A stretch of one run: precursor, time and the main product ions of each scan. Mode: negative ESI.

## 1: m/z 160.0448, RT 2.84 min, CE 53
[52.8923] 33; [84.3985] 41; [84.5318] 37; [91.9920] 100; [107.8259] 39; [109.5550] 40

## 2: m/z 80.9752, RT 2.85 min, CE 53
[52.6279] 99; [53.5781] 87; [54.4669] 96; [65.3731] 100; [73.8599] 90

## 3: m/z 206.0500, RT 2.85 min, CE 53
[55.2801] 31; [59.5065] 29; [61.6412] 27; [116.3259] 35; [126.9688] 35; [160.0442] 100; [161.5292] 33; [203.4905] 34

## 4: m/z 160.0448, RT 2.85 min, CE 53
[62.6196] 61; [65.0726] 70; [67.4914] 56; [70.4488] 58; [91.9899] 100; [108.7579] 81; [120.4698] 82; [154.4540] 72

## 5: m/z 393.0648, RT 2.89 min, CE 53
[79.9579] 89; [81.0349] 83; [91.9924] 100; [105.1377] 71; [121.0312] 93; [121.1591] 80; [236.1637] 73; [301.1258] 92

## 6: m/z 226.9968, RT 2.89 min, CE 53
[71.0142] 46; [78.0378] 40; [91.9873] 46; [91.9923] 100; [112.9890] 77; [117.0227] 45; [123.9692] 42

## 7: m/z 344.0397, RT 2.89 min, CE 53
[68.9960] 100; [91.9919] 30; [112.9872] 16; [201.8275] 10; [216.9215] 11; [220.0049] 10; [231.9749] 10; [315.2223] 12

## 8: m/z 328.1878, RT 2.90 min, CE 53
[74.0249] 100; [91.9881] 59; [91.9941] 56; [102.9351] 27; [113.0370] 45; [169.1360] 44; [171.9906] 31; [248.9233] 36

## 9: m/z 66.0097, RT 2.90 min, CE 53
[52.0548] 1; [62.2051] 1; [66.0098] 100

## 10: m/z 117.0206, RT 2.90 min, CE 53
[50.4575] 14; [51.1811] 18; [51.6622] 15; [52.7975] 17; [59.0137] 100; [61.2165] 19; [91.9886] 37; [91.9945] 45

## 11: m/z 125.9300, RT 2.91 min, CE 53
[58.9990] 30; [91.9889] 48; [91.9939] 38; [109.8715] 37; [125.9303] 100

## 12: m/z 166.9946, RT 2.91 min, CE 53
[56.0616] 12; [65.0482] 13; [68.9958] 100; [91.9907] 19; [117.9512] 17; [120.8601] 16

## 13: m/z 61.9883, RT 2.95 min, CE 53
[61.9883] 100

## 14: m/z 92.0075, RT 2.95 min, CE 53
[55.4899] 93; [57.2108] 100; [60.3661] 89; [64.4536] 89; [66.0451] 89; [80.7859] 89

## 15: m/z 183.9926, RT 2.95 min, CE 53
[68.9959] 100; [69.9993] 57; [91.9939] 5; [111.8913] 4; [112.9873] 10; [113.9905] 27; [144.1638] 4

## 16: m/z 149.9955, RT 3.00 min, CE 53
[68.0842] 22; [106.0062] 39; [140.1539] 22; [149.9959] 100

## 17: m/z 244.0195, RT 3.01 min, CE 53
[94.0242] 6; [118.0314] 39; [119.0515] 5; [120.0467] 19; [132.0468] 19; [134.0624] 13; [147.0339] 35; [160.0417] 24; [162.0574] 100; [174.0732] 5; [188.0363] 7; [206.0462] 42; [206.9348] 5; [223.1870] 5

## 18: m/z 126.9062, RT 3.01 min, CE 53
[78.9962] 1; [82.9465] 7; [91.9890] 2; [98.9571] 1; [126.9065] 100

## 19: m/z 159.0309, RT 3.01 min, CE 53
[57.0346] 100; [69.9286] 23; [70.0059] 21; [88.8928] 26; [159.0303] 37

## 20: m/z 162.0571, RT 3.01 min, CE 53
[91.9879] 59; [91.9943] 66; [147.0346] 27; [162.0577] 100

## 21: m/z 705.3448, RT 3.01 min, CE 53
[63.9229] 1; [79.9578] 100; [80.9657] 13; [91.9910] 2; [106.9821] 9; [115.0262] 1; [124.0089] 3; [498.2896] 67

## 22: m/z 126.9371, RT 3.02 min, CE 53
[82.9467] 100

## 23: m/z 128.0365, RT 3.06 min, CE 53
[52.3338] 12; [63.3398] 12; [74.8205] 14; [83.2133] 13; [91.9930] 31; [116.3809] 16; [128.0369] 100

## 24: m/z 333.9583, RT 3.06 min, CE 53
[82.9466] 2; [91.9878] 2; [91.9932] 2; [126.9065] 100

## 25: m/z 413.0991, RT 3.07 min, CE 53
[65.9884] 13; [102.9956] 13; [118.0312] 45; [147.0343] 50; [160.0416] 28; [162.0573] 100; [206.0483] 18; [207.1986] 20; [385.8247] 18

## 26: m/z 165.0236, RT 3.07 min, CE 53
[79.9578] 15; [80.9656] 100; [91.9909] 17; [114.9157] 10

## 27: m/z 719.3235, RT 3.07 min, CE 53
[56.9209] 3; [79.9578] 100; [80.9657] 9; [91.9882] 6; [91.9944] 7; [106.9822] 10; [110.0409] 2; [124.0084] 3; [218.0622] 3; [237.8145] 2; [446.9092] 3; [456.6817] 2; [464.1855] 2; [512.2692] 62

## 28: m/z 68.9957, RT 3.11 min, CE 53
[62.4328] 100

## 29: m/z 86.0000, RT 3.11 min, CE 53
[56.0982] 6; [63.9709] 5; [67.6172] 6; [69.7775] 6; [75.4377] 7; [86.0002] 100

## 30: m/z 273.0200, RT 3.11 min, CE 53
[68.9958] 100; [89.0250] 36; [90.0643] 7; [91.9922] 22; [112.9874] 26; [222.9963] 7

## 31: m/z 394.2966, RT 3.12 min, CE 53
[56.9837] 81; [87.1106] 85; [106.9020] 100; [167.0762] 87; [223.7610] 90; [223.8520] 89

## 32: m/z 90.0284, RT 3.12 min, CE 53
[53.6809] 13; [58.6561] 14; [70.3419] 17; [77.6762] 15; [77.7233] 17; [83.7937] 20; [90.0285] 100

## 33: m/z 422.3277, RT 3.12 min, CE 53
[91.9918] 100; [120.8745] 99; [166.0061] 89; [179.9022] 90; [187.0736] 84

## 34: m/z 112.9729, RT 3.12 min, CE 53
[68.9958] 100; [81.9537] 7; [81.9621] 2; [97.9491] 2; [112.9733] 6

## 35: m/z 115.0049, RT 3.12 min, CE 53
[53.8193] 61; [91.9881] 79; [91.9933] 100; [92.3488] 97; [102.9094] 82

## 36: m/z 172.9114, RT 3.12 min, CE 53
[53.0464] 12; [91.9873] 14; [91.9923] 22; [126.9066] 100

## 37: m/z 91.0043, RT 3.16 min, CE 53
[52.6650] 89; [53.8289] 79; [69.8934] 98; [71.6939] 100; [79.8084] 94; [84.5890] 100

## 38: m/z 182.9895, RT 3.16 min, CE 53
[68.9958] 100; [112.9870] 26

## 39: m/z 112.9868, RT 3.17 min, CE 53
[68.9958] 100; [81.9536] 6; [91.9891] 1; [97.9491] 1; [112.9874] 3

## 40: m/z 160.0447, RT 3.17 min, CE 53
[91.9924] 100; [104.0735] 37; [121.1417] 35; [141.8125] 40

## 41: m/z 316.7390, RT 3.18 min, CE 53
[91.9891] 10; [91.9939] 5; [126.9064] 100; [139.1265] 5; [154.0238] 4; [203.2430] 5; [293.0002] 5; [305.0124] 6; [316.7399] 22

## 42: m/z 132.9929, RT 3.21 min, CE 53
[51.1618] 6; [59.7366] 7; [68.9958] 100; [70.3439] 6; [109.2624] 8; [112.9871] 16

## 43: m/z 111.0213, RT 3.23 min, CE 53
[79.9578] 100; [80.9657] 6; [95.9533] 21

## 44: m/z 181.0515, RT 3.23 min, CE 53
[71.0653] 63; [95.0511] 93; [98.0527] 61; [137.0623] 100; [175.1574] 55

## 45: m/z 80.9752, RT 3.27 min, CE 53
[75.0703] 100

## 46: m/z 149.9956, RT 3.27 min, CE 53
[72.9915] 24; [89.9738] 29; [91.9892] 100; [105.8458] 27; [128.0625] 28

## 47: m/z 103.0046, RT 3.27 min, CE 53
[59.0138] 100; [61.9883] 6; [76.0353] 4; [91.9905] 5; [103.0048] 7

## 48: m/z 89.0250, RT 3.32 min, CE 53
[71.0139] 3; [74.0434] 1; [87.0093] 2; [89.0249] 100

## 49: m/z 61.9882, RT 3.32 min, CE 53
[61.9884] 100

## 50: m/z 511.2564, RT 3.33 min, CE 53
[56.9212] 2; [79.9577] 100; [80.9573] 2; [80.9656] 13; [91.9890] 2; [106.9822] 9; [124.0087] 5; [511.2553] 36

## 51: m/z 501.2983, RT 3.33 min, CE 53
[79.9578] 31; [80.9573] 2; [80.9657] 4; [81.9537] 69; [81.9612] 9; [82.9615] 9; [82.9700] 1; [91.9929] 2; [96.9612] 1; [106.9822] 2; [108.9781] 7; [108.9856] 1; [124.0086] 2; [126.0047] 3; [501.2922] 100

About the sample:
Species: Mus musculus
Mass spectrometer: Thermo Q Exactive Orbitrap
Treatment: vehicle (saline)
Material: duodenum intestinal content
Time: 4 h after injection
Run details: chromatography: HILIC; Merck SeQuant ZIC-HILIC (150 x 2.1 mm, 5 µm); treatment group: Vehicle; sample source: Intestinal content
Title: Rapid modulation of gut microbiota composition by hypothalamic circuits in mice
